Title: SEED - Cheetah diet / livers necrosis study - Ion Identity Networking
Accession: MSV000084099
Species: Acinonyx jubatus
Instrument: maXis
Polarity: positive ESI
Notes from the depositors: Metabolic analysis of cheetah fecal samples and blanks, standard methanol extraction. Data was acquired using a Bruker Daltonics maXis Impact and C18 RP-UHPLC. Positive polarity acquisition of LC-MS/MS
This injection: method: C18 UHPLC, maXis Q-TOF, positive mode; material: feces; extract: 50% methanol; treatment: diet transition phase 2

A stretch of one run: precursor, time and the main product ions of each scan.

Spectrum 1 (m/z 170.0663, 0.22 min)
major, above 15% of base peak | 68.9827 84.9599 86.9922 105.0031
minor, below 15% | 82.0143 88.9529 96.0673 102.9709 128.0192 134.0580

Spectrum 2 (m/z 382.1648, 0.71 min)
major, above 15% of base peak | 184.0282 202.0385 220.0493 283.0967
minor, below 15% | 84.9597 156.0333 174.0438 185.0310 203.0414 301.1066

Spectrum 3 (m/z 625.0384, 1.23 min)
major, above 15% of base peak | 622.0289 623.0316
minor, below 15% | 393.9696 455.9863 477.9904 540.0062 558.0156

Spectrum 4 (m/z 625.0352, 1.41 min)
major, above 15% of base peak | 622.0287 623.0319
minor, below 15% | 393.9716 455.9885 475.9951 477.9892 540.0070 558.0167

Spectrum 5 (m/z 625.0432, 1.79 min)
major, above 15% of base peak | 622.0289 623.0305
minor, below 15% | 393.9707 455.9868 475.9935 477.9885 540.0062 558.0169

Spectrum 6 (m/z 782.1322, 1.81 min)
major, above 15% of base peak | 144.0807 161.1080 622.0266
minor, below 15% | 145.0834 162.1095 623.0368

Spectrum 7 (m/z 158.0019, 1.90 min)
major, above 15% of base peak | 115.0536 117.0684 143.0731 144.0803
minor, below 15% | 91.0542 116.0606 127.0532 128.0517 145.0650 155.0606

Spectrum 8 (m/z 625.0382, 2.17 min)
major, above 15% of base peak | 622.0289 623.0322
minor, below 15% | 393.9722 455.9878 475.9947 477.9896 540.0061 558.0162

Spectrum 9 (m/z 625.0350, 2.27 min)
major, above 15% of base peak | 622.0286 623.0315
minor, below 15% | 393.9725 455.9884 475.9948 477.9896 540.0067 558.0169

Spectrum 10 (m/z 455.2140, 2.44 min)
major, above 15% of base peak | 195.0762 223.0707
minor, below 15% | 116.0703 122.0615 161.0656 196.0794 224.0745 232.1457 294.1452 322.1357

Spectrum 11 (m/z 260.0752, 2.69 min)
major, above 15% of base peak | 120.0800 242.0646 260.0739
minor, below 15% | 84.0835 84.9625 103.0529 133.0117 161.0075 172.0230 243.0674

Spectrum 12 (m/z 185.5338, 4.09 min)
major, above 15% of base peak | 147.0117 156.0144 165.0208 174.0260
minor, below 15% | 84.9586 118.0408 152.0645 160.0298 181.0666 183.0307

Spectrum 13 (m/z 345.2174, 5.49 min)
major, above 15% of base peak | 146.0602 147.0563 161.0733 184.0753 206.0690 219.0748 284.2024 285.1979 286.2006 345.2175

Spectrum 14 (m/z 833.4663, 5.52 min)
major, above 15% of base peak | 833.4674

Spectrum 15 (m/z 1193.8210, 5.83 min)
major, above 15% of base peak | 413.2670 414.2704
minor, below 15% | 415.2728 431.2767 803.5443 804.5442

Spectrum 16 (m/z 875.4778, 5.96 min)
major, above 15% of base peak | 875.4767
minor, below 15% | 873.4629

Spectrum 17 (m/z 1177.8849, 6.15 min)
major, above 15% of base peak | 357.2796 358.2831 375.2899
minor, below 15% | 339.2684 355.2638 359.2838 373.2744 374.2763 376.2927 785.5915

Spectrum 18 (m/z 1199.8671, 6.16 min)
major, above 15% of base peak | 413.2668 414.2704 415.2821
minor, below 15% | 416.2853 433.2928 805.5574 806.5585 807.5750 808.5791

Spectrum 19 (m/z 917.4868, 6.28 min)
major, above 15% of base peak | 917.4908
minor, below 15% | 289.0891

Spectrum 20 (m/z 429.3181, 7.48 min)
major, above 15% of base peak | 311.2956 312.3027 429.3199

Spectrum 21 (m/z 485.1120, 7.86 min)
major, above 15% of base peak | 485.1115
minor, below 15% | 207.0329

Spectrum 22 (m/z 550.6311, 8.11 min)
major, above 15% of base peak | 550.6299
minor, below 15% | 431.2352 509.2746

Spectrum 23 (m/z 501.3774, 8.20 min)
major, above 15% of base peak | 501.3789
minor, below 15% | 80.9476

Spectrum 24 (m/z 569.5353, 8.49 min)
major, above 15% of base peak | 569.5311
minor, below 15% | 95.0863 99.0640 113.0808 311.2927 313.2926 317.2519 551.5247 552.5298

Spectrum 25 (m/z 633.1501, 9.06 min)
major, above 15% of base peak | 633.1498
minor, below 15% | 223.0627 225.0617 283.2654 285.0108 299.0606 309.2785 311.2966 356.0713 357.0698

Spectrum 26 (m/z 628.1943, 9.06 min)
major, above 15% of base peak | 223.0623 225.0441 281.0518 285.0103 299.0623 355.0711 356.0710 357.0659 359.0288 371.1003

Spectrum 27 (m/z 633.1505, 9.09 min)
major, above 15% of base peak | 633.1505
minor, below 15% | 223.0636 225.0619 285.0067 287.0075 301.0540 355.0770 356.0711 357.0663 358.0666

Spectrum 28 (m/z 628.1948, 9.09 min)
major, above 15% of base peak | 223.0634 225.0447 266.9966 285.0095 299.0605 355.0697 356.0678 357.0666
minor, below 15% | 281.0532 359.0292

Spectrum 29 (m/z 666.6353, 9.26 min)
major, above 15% of base peak | 311.2967 312.3017 666.6394
minor, below 15% | 90.9784 283.2650 309.2805 311.2421

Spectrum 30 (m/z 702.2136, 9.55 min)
major, above 15% of base peak | 223.0630 285.0092 299.0630 341.0164 355.0699 356.0708 357.0665 359.0280 371.1006 429.0878

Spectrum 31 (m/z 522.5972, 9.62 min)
major, above 15% of base peak | 522.5964
minor, below 15% | 298.3453

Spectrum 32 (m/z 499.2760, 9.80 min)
major, above 15% of base peak | 497.3779 499.2747
minor, below 15% | 153.0053 162.9077 184.8906 284.8168

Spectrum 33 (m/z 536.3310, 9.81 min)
major, above 15% of base peak | 253.0427 281.2947 282.2791 299.3075 309.1059 365.1691 366.1713 421.2268 499.2744
minor, below 15% | 383.1763

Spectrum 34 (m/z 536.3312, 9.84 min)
major, above 15% of base peak | 253.0410 281.2974 282.2809 283.2818 299.3058 309.1059 365.1674 499.2772
minor, below 15% | 318.7898 421.2363

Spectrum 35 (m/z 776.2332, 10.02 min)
major, above 15% of base peak | 223.0634 281.0505 285.0096 299.0612 355.0692 356.0710 357.0667 359.0294 371.1005 429.0895

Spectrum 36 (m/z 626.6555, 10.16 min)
major, above 15% of base peak | 623.0315 624.0351
minor, below 15% | 190.9044 332.9522 478.9925 540.0002 541.0107 542.0054 622.0326 625.0287

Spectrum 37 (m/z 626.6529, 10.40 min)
major, above 15% of base peak | 623.0317 624.0326
minor, below 15% | 393.9655 414.9808 456.9922 478.9920 541.0081 542.0099 559.0242 625.0419

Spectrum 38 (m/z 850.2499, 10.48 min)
major, above 15% of base peak | 223.0629 285.0107 299.0646 355.0707 356.0693 357.0674 359.0280 371.1006 429.0889
minor, below 15% | 372.1021

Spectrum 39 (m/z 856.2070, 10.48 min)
major, above 15% of base peak | 355.0723 356.0731 357.0701 856.2079
minor, below 15% | 299.0619 300.0623 301.0623 358.0693 361.0260 373.0988

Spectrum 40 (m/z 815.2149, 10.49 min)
major, above 15% of base peak | 149.0429 221.0839 239.0948 281.0550 285.0090 299.0626 355.0695 356.0718 359.0288 415.0370

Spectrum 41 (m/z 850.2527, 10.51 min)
major, above 15% of base peak | 223.0645 299.0614 355.0721 356.0721 357.0663 359.0264 371.1040 372.0994 429.0909
minor, below 15% | 360.0312

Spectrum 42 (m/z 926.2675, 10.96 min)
major, above 15% of base peak | 299.0638 341.0177 355.0699 356.0706 357.0689 359.0277 371.1020 372.1018 429.0859 445.1184

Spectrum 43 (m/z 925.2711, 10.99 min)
major, above 15% of base peak | 299.0638 355.0697 357.0637 359.0324 371.1039 429.0880 430.0909 922.0119 923.0132
minor, below 15% | 223.0608

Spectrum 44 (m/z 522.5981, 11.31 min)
major, above 15% of base peak | 522.5991
minor, below 15% | 519.2606

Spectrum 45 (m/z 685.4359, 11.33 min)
major, above 15% of base peak | 685.4366
minor, below 15% | 685.2324 685.2678

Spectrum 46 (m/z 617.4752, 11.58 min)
major, above 15% of base peak | 559.5157 560.5189
minor, below 15% | 393.9701 415.9727 455.9848 477.9930 540.0037 558.0175 561.5264 615.5770

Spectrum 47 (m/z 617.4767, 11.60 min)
major, above 15% of base peak | 559.5170 560.5227
minor, below 15% | 393.9710 455.9840 475.9916 477.9958 540.0145 558.0110 561.5259 615.5836

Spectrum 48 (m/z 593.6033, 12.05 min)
major, above 15% of base peak | 310.3108 311.3150 327.3373
minor, below 15% | 90.9737 208.8876 216.9256 309.3270 328.3382 455.2193 593.5997

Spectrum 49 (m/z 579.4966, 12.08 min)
major, above 15% of base peak | 579.4957
minor, below 15% | 156.9890 206.8933 216.9184 576.4188 577.3765
